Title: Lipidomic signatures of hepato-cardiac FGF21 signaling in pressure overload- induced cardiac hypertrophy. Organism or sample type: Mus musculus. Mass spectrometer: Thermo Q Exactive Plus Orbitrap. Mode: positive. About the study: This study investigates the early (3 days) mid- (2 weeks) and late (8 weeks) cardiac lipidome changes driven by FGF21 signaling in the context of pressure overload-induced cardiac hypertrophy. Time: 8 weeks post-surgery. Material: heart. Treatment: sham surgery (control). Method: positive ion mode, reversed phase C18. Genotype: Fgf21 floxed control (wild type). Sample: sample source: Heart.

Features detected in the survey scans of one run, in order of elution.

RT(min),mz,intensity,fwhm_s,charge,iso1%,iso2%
4.46,265.2102,5.0e5,83,-,-,-
4.46,252.1788,4.5e5,36,-,-,-
4.46,162.1028,4.0e5,10,-,-,-
4.49,254.2227,1.3e6,210,-,-,-
4.49,704.5165,1.1e6,288,1,39,-
4.52,205.1338,2.3e6,284,-,-,-
4.52,238.1744,1.0e6,282,-,-,-
4.52,792.5693,7.9e5,235,-,-,-
4.52,197.2015,5.9e5,227,-,-,-
4.52,293.1972,5.1e5,248,-,-,-
4.52,236.2122,4.5e5,73,-,-,-
4.52,228.1498,4.5e5,47,-,-,-
4.52,230.1864,4.3e5,24,-,-,-
4.55,235.1918,2.4e6,21,-,-,-
4.55,221.1762,2.1e6,96,-,-,-
4.55,277.1913,9.5e5,263,-,-,-
4.55,162.1127,6.5e5,45,-,-,-
4.55,187.1232,5.4e5,221,-,-,-
4.58,285.1809,4.8e5,94,-,-,-
4.58,268.2383,4.8e5,21,-,-,-
4.58,280.2212,3.8e5,13,-,-,-
4.62,177.1238,1.5e6,36,-,-,-
4.62,331.2493,4.4e5,88,-,-,-
4.64,207.1687,6.5e5,278,-,-,-
4.64,265.1659,4.4e5,19,-,-,-
4.64,272.2122,3.8e5,21,-,-,-
4.68,281.1860,7.4e5,181,-,-,-
4.71,429.3877,1.2e6,34,-,-,-
4.74,320.2809,4.4e5,45,-,-,-
4.77,224.1647,1.0e6,284,-,-,-
4.77,826.5373,8.6e5,10,-,-,-
4.77,309.2285,5.9e5,259,-,-,-
4.77,880.6210,4.4e5,26,-,-,-
4.77,262.2027,4.1e5,17,-,-,-
4.80,864.5915,9.3e5,8,-,-,-
4.80,209.1844,5.5e5,259,-,-,-
4.80,241.1659,5.0e5,7,-,-,-
4.80,186.1280,4.5e5,21,-,-,-
4.83,261.2074,9.8e5,181,-,-,-
4.83,151.0869,6.6e5,276,-,-,-
4.83,194.1372,6.1e5,269,-,-,-
4.83,238.1075,5.2e5,141,-,-,-
4.83,228.1497,4.3e5,47,-,-,-
4.83,180.1578,3.8e5,11,-,-,-
4.87,754.5392,1.3e6,7,-,-,-
4.93,770.5141,2.0e6,8,-,-,-
4.93,888.6240,7.3e5,8,-,-,-
5.02,194.1543,1.3e6,286,-,-,-
5.02,193.0974,4.4e5,11,-,-,-
5.06,208.1446,1.9e6,45,-,-,-
5.06,307.2684,9.8e5,47,-,-,-
5.06,285.3345,4.9e5,133,-,-,-
5.06,304.2020,3.9e5,15,-,-,-
5.06,265.2101,3.9e5,9,-,-,-
5.09,178.1592,6.2e5,276,-,-,-
5.09,304.2384,5.3e5,32,-,-,-
5.09,307.2016,4.8e5,23,-,-,-
5.09,163.0868,4.5e5,19,-,-,-
5.09,170.1371,4.2e5,30,-,-,-
5.09,233.1287,3.9e5,15,-,-,-
5.12,268.2383,4.4e5,9,-,-,-
5.12,178.0865,4.3e5,26,-,-,-
5.18,235.1919,2.4e6,49,-,-,-
5.18,239.1584,4.2e5,26,-,-,-
5.18,285.1809,4.1e5,17,-,-,-
5.21,880.5865,2.2e6,8,-,-,-
5.21,937.6292,1.8e6,10,1,64,-
5.21,810.5057,1.3e6,13,-,-,-
5.21,276.1708,6.1e5,261,-,-,-
5.21,283.2380,4.3e5,73,-,-,-
5.24,764.5605,2.3e6,8,1,51,-
5.24,206.1290,9.9e5,257,-,-,-
5.24,800.7255,9.1e5,38,-,-,-
5.24,307.2129,5.1e5,13,-,-,-
5.28,277.1548,6.3e5,375,-,-,-
5.28,245.1942,4.0e5,28,-,-,-
5.31,790.5757,1.7e6,13,1,52,-
5.34,264.2183,2.1e6,92,-,-,-
5.34,762.5085,2.0e6,9,-,-,-
5.34,252.1231,1.8e6,261,-,-,-
5.34,963.6452,1.1e6,7,-,-,-
5.34,828.5531,7.9e5,7,-,-,-
5.34,303.2544,6.3e5,248,-,-,-
5.34,280.2383,4.7e5,28,-,-,-
5.34,159.1130,3.9e5,15,-,-,-
5.34,617.4673,3.8e5,13,-,-,-
5.37,719.5710,2.1e6,7,-,-,-
5.37,291.2068,5.1e5,55,-,-,-
5.37,285.2366,5.1e5,22,-,-,-
5.37,321.2762,4.7e5,34,-,-,-
5.37,254.1500,4.5e5,28,-,-,-
5.40,247.1917,9.9e5,49,-,-,-
5.40,230.1501,6.7e5,45,-,-,-
5.40,162.1028,4.2e5,11,-,-,-
5.43,862.6183,2.0e6,9,-,-,-
5.43,228.1786,6.5e5,111,-,-,-
5.43,212.1476,4.7e5,40,-,-,-
5.43,213.1236,4.6e5,24,-,-,-
5.43,233.1286,4.5e5,15,-,-,-
5.43,262.1551,4.0e5,7,-,-,-
5.47,266.2056,6.5e5,280,-,-,-
5.47,183.1574,4.5e5,47,-,-,-
5.49,750.5082,2.4e6,8,-,-,-
5.49,173.1076,5.7e5,53,-,-,-
5.49,197.2015,5.0e5,39,-,-,-
5.53,159.0919,5.9e5,394,-,-,-
5.53,178.0865,5.2e5,19,-,-,-
5.53,705.5200,4.3e5,15,-,-,-
5.53,245.1942,4.1e5,17,-,-,-
5.56,197.1288,2.2e6,26,-,-,-
5.56,208.1334,1.2e6,47,-,-,-
5.56,748.5431,9.8e5,77,-,-,-
5.56,747.5174,7.7e5,11,-,-,-
5.56,309.2173,4.8e5,24,-,-,-
5.56,208.1527,4.8e5,23,-,-,-
5.56,152.1265,4.6e5,43,-,-,-
5.59,186.1239,1.3e6,47,-,-,-
5.59,788.5601,6.1e5,11,-,-,-
5.59,269.1972,6.0e5,51,-,-,-
5.59,317.2337,4.3e5,15,-,-,-
5.59,283.2379,4.0e5,21,-,-,-
5.59,279.1816,3.9e5,15,-,-,-
5.62,738.5082,1.8e6,7,-,-,-
5.62,880.6226,5.6e5,17,-,-,-
5.62,661.4939,4.1e5,25,-,-,-
5.62,163.0867,4.0e5,44,-,-,-
5.65,162.1126,6.5e5,32,-,-,-
5.65,294.2652,5.9e5,257,-,-,-
5.65,331.2493,4.9e5,23,-,-,-
5.65,265.2101,4.8e5,24,-,-,-
5.65,218.1543,4.4e5,135,-,-,-
5.68,882.6025,1.9e6,11,1,52,-
5.68,182.1372,1.0e6,265,-,-,-
5.68,792.5696,6.4e5,19,-,-,-
5.68,220.1528,6.1e5,263,-,-,-
5.68,262.1995,4.5e5,19,-,-,-
5.71,232.1446,6.3e5,49,-,-,-
5.71,307.2492,5.1e5,62,-,-,-
5.71,281.2223,4.9e5,21,-,-,-
5.71,275.1754,4.7e5,24,-,-,-
5.75,858.6023,1.6e6,14,-,-,-
5.81,820.5852,6.4e5,16,-,-,-
5.84,201.7665,1.8e6,10,-,-,-
5.84,226.1203,8.6e5,10,-,-,-
5.84,166.0628,4.8e5,10,-,-,-
5.88,651.5358,2.3e6,10,-,-,-
5.88,790.5773,1.8e6,16,1,45,-
5.88,540.5465,1.4e6,8,-,-,-
5.88,864.6242,8.2e5,16,-,-,-
5.88,201.7637,7.9e5,10,-,-,-
5.88,764.5591,7.5e5,8,-,-,-
5.88,1058.7285,5.4e5,12,-,-,-
5.88,1041.7378,4.1e5,12,-,-,-
5.91,642.6308,8.5e5,14,-,-,-
5.91,1027.7229,7.3e5,14,-,-,-
5.94,385.2737,9.5e5,12,-,-,-
5.94,1033.7334,5.8e5,14,-,-,-
5.94,686.6290,5.5e5,14,-,-,-
5.98,770.5708,1.5e6,16,1,45,-
5.98,170.1370,3.4e5,14,-,-,-
6.01,746.5132,1.3e6,8,-,-,-
6.01,792.5700,5.2e5,10,-,-,-
6.04,854.5667,1.5e6,10,1,43,-
6.07,205.1529,5.8e5,43,-,-,-
6.07,162.1125,4.9e5,29,-,-,-
6.10,245.1941,6.0e5,18,-,-,-
6.10,288.2069,5.7e5,29,-,-,-
6.10,238.1438,5.4e5,19,-,-,-
6.10,151.0868,5.3e5,21,-,-,-
6.10,178.1591,5.1e5,14,-,-,-
6.10,253.2216,4.8e5,17,-,-,-
6.10,281.2222,4.6e5,18,-,-,-
6.10,303.2542,4.6e5,28,-,-,-
6.10,294.2651,4.2e5,15,-,-,-
6.10,290.1862,4.2e5,21,-,-,-
6.14,951.6448,2.3e6,8,1,55,-
6.14,235.1917,2.3e6,58,-,-,-
6.14,196.1334,1.9e6,20,-,-,-
6.14,202.1440,1.7e6,12,-,-,-
6.14,160.0758,6.1e5,35,-,-,-
6.14,208.1698,6.0e5,350,-,-,-
6.14,457.4187,5.8e5,17,-,-,-
6.14,253.2273,5.2e5,26,-,-,-
6.14,185.2013,4.8e5,21,-,-,-
6.14,309.2283,4.7e5,22,-,-,-
6.14,154.1421,4.7e5,37,-,-,-
6.14,322.2125,4.6e5,18,-,-,-
6.14,170.1653,4.5e5,10,-,-,-
6.14,293.2446,4.4e5,19,-,-,-
6.14,180.1133,4.4e5,12,-,-,-
6.14,255.1814,4.4e5,31,-,-,-
6.14,289.2022,4.1e5,17,-,-,-
6.17,190.1340,1.8e6,37,-,-,-
6.17,198.1683,1.3e6,104,-,-,-
6.17,230.1500,6.0e5,35,-,-,-
6.17,200.1395,5.6e5,16,-,-,-
6.17,271.1651,5.2e5,41,-,-,-
6.17,243.1897,5.1e5,15,-,-,-
6.17,283.2128,5.0e5,20,-,-,-
6.17,187.1231,4.7e5,56,-,-,-
